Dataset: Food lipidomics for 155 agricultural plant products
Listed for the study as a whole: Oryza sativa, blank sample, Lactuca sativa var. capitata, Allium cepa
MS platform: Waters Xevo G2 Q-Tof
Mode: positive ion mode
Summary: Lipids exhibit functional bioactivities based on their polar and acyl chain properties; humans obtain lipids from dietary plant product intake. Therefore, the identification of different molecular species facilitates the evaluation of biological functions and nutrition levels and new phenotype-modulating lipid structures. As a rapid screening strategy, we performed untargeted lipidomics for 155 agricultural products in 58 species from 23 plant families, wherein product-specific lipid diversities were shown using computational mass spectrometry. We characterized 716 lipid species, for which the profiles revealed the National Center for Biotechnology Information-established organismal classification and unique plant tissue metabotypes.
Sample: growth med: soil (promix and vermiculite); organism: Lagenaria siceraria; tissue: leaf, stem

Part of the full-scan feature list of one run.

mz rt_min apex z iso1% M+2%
963.603 4.82 4.0e2 - - -
680.582 4.82 3.5e2 - - -
391.285 4.85 1.5e3 - - -
170.132 4.85 7.8e2 - - -
815.621 4.85 7.2e2 - - -
125.108 4.85 3.6e2 - - -
571.443 4.89 9.0e2 - - -
170.128 4.89 8.0e2 - - -
552.425 4.89 7.3e2 - - -
171.135 4.89 3.1e2 - - -
171.149 4.92 6.1e2 - - -
763.562 4.92 4.4e2 - - -
710.483 4.92 3.7e2 - - -
903.571 4.95 1.4e3 - - -
688.496 4.95 9.3e2 - - -
584.523 4.95 8.7e2 - - -
169.131 4.95 8.1e2 - - -
449.332 4.95 7.6e2 - - -
481.487 4.95 6.4e2 - - -
897.649 4.95 5.7e2 - - -
951.559 4.95 5.6e2 - - -
905.516 4.95 4.3e2 - - -
914.519 4.95 3.6e2 - - -
837.680 4.95 3.3e2 - - -
128.107 4.97 6.7e2 - - -
748.616 4.97 5.2e2 - - -
585.431 4.97 4.0e2 - - -
430.373 4.99 1.1e3 - - -
924.718 4.99 1.0e3 - - -
568.419 4.99 6.2e2 - - -
707.624 4.99 5.0e2 - - -
142.124 4.99 3.4e2 - - -
924.704 5.00 1.3e3 1 67 29
798.648 5.00 1.1e3 - - -
552.410 5.00 5.5e2 - - -
702.610 5.00 4.9e2 - - -
792.572 5.00 4.8e2 - - -
895.558 5.00 4.6e2 - - -
149.933 5.02 7.2e2 - - -
111.092 5.02 6.2e2 - - -
999.727 5.02 5.0e2 - - -
549.490 5.02 4.1e2 - - -
647.556 5.02 3.2e2 - - -
171.152 5.03 4.2e2 - - -
799.594 5.03 3.8e2 - - -
808.576 5.03 3.7e2 - - -
156.138 5.03 3.7e2 - - -
791.622 5.04 8.6e2 - - -
1021.704 5.04 5.2e2 - - -
666.576 5.06 1.4e3 - - -
774.586 5.06 1.3e3 - - -
668.617 5.06 1.1e3 - - -
947.590 5.06 6.9e2 - - -
690.511 5.06 6.3e2 - - -
792.625 5.09 1.1e3 - - -
169.135 5.09 8.2e2 - - -
710.494 5.09 6.1e2 - - -
190.956 5.09 5.9e2 - - -
199.171 5.09 5.1e2 - - -
749.659 5.09 4.5e2 - - -
114.093 5.09 3.6e2 - - -
680.574 5.12 1.2e3 - - -
681.577 5.12 1.0e3 - - -
851.668 5.12 8.2e2 - - -
599.447 5.12 6.8e2 - - -
856.610 5.12 6.7e2 - - -
846.617 5.12 6.3e2 - - -
593.475 5.12 5.9e2 - - -
716.519 5.12 5.4e2 - - -
794.554 5.12 4.6e2 - - -
967.579 5.12 3.6e2 - - -
190.960 5.14 7.8e2 - - -
917.574 5.14 5.4e2 - - -
654.583 5.16 9.0e2 - - -
838.650 5.16 4.7e2 - - -
601.505 5.16 3.9e2 - - -
714.495 5.16 3.8e2 - - -
207.168 5.16 3.6e2 - - -
925.565 5.16 3.6e2 - - -
710.465 5.19 5.1e2 - - -
953.604 5.24 1.3e3 - - -
1342.310 5.26 1.2e3 - - -
895.138 5.28 1.2e3 - - -
898.333 5.28 5.2e2 - - -
894.245 5.30 1.4e3 - - -
909.508 5.30 1.2e3 1 83 -
981.523 5.32 6.8e2 - - -
800.580 5.32 4.0e2 - - -
620.532 5.32 3.8e2 - - -
926.551 5.32 3.6e2 - - -
624.551 5.35 1.3e3 - - -
612.492 5.35 8.9e2 1 42 -
815.608 5.35 7.0e2 - - -
710.476 5.35 6.3e2 - - -
820.646 5.38 1.3e3 - - -
688.494 5.38 1.3e3 - - -
147.932 5.38 9.6e2 - - -
915.518 5.38 9.1e2 1 51 -
963.582 5.38 8.6e2 - - -
619.536 5.38 7.1e2 - - -
568.418 5.38 6.6e2 - - -
816.660 5.38 3.8e2 - - -
391.284 5.41 1.5e3 - - -
313.274 5.41 1.5e3 - - -
111.088 5.41 9.7e2 - - -
339.292 5.41 8.3e2 - - -
858.636 5.41 8.0e2 - - -
818.663 5.41 7.4e2 - - -
689.469 5.41 6.0e2 - - -
747.614 5.41 5.7e2 - - -
552.506 5.41 5.0e2 - - -
653.591 5.41 3.6e2 - - -
151.122 5.41 3.4e2 - - -
691.500 5.41 3.2e2 - - -
577.511 5.44 1.2e3 - - -
871.708 5.44 5.8e2 - - -
842.590 5.44 5.2e2 - - -
767.633 5.46 1.3e3 - - -
149.021 5.46 8.7e2 - - -
567.420 5.46 7.6e2 - - -
845.604 5.46 7.2e2 - - -
859.621 5.46 4.7e2 - - -
573.478 5.46 3.5e2 - - -
760.586 5.49 1.1e3 - - -
867.522 5.49 9.0e2 - - -
761.576 5.49 4.7e2 - - -
171.148 5.49 4.6e2 - - -
621.537 5.52 1.0e3 - - -
714.513 5.52 5.9e2 - - -
155.118 5.52 4.3e2 - - -
580.535 5.52 4.1e2 - - -
681.621 5.55 8.8e2 - - -
857.608 5.55 8.6e2 - - -
690.509 5.55 6.9e2 - - -
858.592 5.55 6.4e2 - - -
898.551 5.59 1.5e3 - - -
907.515 5.59 8.7e2 - - -
481.497 5.62 1.5e3 - - -
463.486 5.62 1.2e3 - - -
778.532 5.62 9.1e2 - - -
908.519 5.62 8.1e2 - - -
568.428 5.62 5.5e2 - - -
128.106 5.62 5.1e2 - - -
569.422 5.66 5.7e2 - - -
710.466 5.66 5.6e2 - - -
785.584 5.68 6.8e2 - - -
689.502 5.68 6.5e2 - - -
785.560 5.68 6.0e2 - - -
1073.791 5.68 5.8e2 - - -
845.603 5.68 5.0e2 - - -
705.620 5.71 1.2e3 - - -
885.545 5.71 8.0e2 - - -
991.597 5.71 7.2e2 - - -
779.551 5.71 5.8e2 - - -
844.668 5.73 1.4e3 - - -
568.410 5.73 5.5e2 - - -
183.149 5.73 5.2e2 - - -
886.533 5.73 5.1e2 - - -
1059.789 5.73 4.2e2 - - -
829.643 5.76 1.5e3 - - -
757.559 5.76 1.3e3 - - -
977.740 5.76 1.2e3 - - -
779.523 5.76 4.7e2 - - -
612.501 5.76 4.2e2 - - -
207.158 5.76 4.0e2 - - -
781.549 5.79 1.0e3 - - -
655.560 5.79 8.9e2 - - -
611.473 5.79 7.7e2 - - -
674.571 5.79 5.6e2 - - -
844.698 5.82 8.1e2 1 47 -
128.110 5.82 6.7e2 - - -
889.563 5.82 6.4e2 - - -
691.508 5.82 4.4e2 - - -
747.676 5.82 4.2e2 - - -
392.295 5.82 3.3e2 - - -
762.652 5.85 1.2e3 - - -
170.131 5.85 1.2e3 - - -
991.619 5.85 9.5e2 - - -
892.525 5.85 7.3e2 - - -
802.619 5.85 7.2e2 - - -
190.958 5.85 7.1e2 - - -
188.960 5.85 6.6e2 - - -
401.287 5.88 1.4e3 - - -
835.648 5.88 7.7e2 - - -
1058.751 5.88 7.1e2 - - -
190.960 5.88 5.4e2 - - -
199.171 5.88 4.5e2 - - -
834.683 5.88 4.3e2 - - -
870.721 5.90 1.1e3 - - -
844.593 5.90 6.9e2 - - -
520.302 5.92 1.3e3 - - -
813.621 5.92 4.3e2 - - -
909.529 5.92 3.5e2 - - -
1049.768 5.95 1.2e3 - - -
812.632 5.95 8.9e2 - - -
1004.767 5.95 8.2e2 - - -
688.617 5.95 7.7e2 - - -
715.512 5.95 5.7e2 - - -
338.342 5.95 4.1e2 - - -
425.285 5.98 1.2e3 - - -
